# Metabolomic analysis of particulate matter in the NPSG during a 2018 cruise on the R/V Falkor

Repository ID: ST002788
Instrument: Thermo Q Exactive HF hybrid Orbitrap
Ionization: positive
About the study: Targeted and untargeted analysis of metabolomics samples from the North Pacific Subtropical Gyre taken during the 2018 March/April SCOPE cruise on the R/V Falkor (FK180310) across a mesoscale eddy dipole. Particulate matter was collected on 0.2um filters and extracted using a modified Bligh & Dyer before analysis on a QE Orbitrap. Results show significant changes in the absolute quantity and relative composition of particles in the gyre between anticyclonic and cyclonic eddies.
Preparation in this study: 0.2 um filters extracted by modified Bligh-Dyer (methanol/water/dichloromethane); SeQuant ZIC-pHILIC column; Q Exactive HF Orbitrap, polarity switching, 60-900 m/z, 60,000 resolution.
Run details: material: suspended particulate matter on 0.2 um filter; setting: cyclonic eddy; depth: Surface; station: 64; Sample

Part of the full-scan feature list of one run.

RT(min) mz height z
20.98 594.832 2.5e5 -
20.98 421.871 2.2e5 -
20.98 253.932 2.1e5 -
20.98 593.331 2.1e5 -
20.98 572.807 2.0e5 -
20.98 832.815 1.6e5 -
20.98 209.942 1.1e5 -
20.99 874.306 2.6e5 -
20.99 757.789 2.6e5 -
20.99 611.807 2.1e5 -
20.99 622.797 1.9e5 -
20.99 675.781 1.9e5 -
20.99 536.843 1.4e5 -
20.99 292.922 1.3e5 -
20.99 215.093 1.3e5 -
21.00 631.816 2.9e5 -
21.00 602.850 2.9e5 -
21.02 790.823 2.5e5 -
21.02 275.940 2.4e5 -
21.02 706.781 2.2e5 -
21.02 102.034 2.1e5 -
21.02 529.358 2.1e5 -
21.02 615.313 1.9e5 -
21.02 700.799 1.7e5 -
21.02 447.349 1.2e5 -
21.03 510.852 2.6e5 -
21.03 128.846 2.2e5 -
21.03 721.779 1.8e5 -
21.03 827.743 1.7e5 -
21.03 92.037 1.4e5 -
21.05 750.805 2.0e5 -
21.05 142.967 1.7e5 -
21.06 549.806 1.8e5 -
21.08 726.790 2.3e5 -
21.08 657.303 2.2e5 -
21.09 784.745 2.8e5 -
21.09 846.749 2.8e5 -
21.09 571.349 2.7e5 -
21.09 866.726 2.6e5 -
21.09 540.349 2.1e5 -
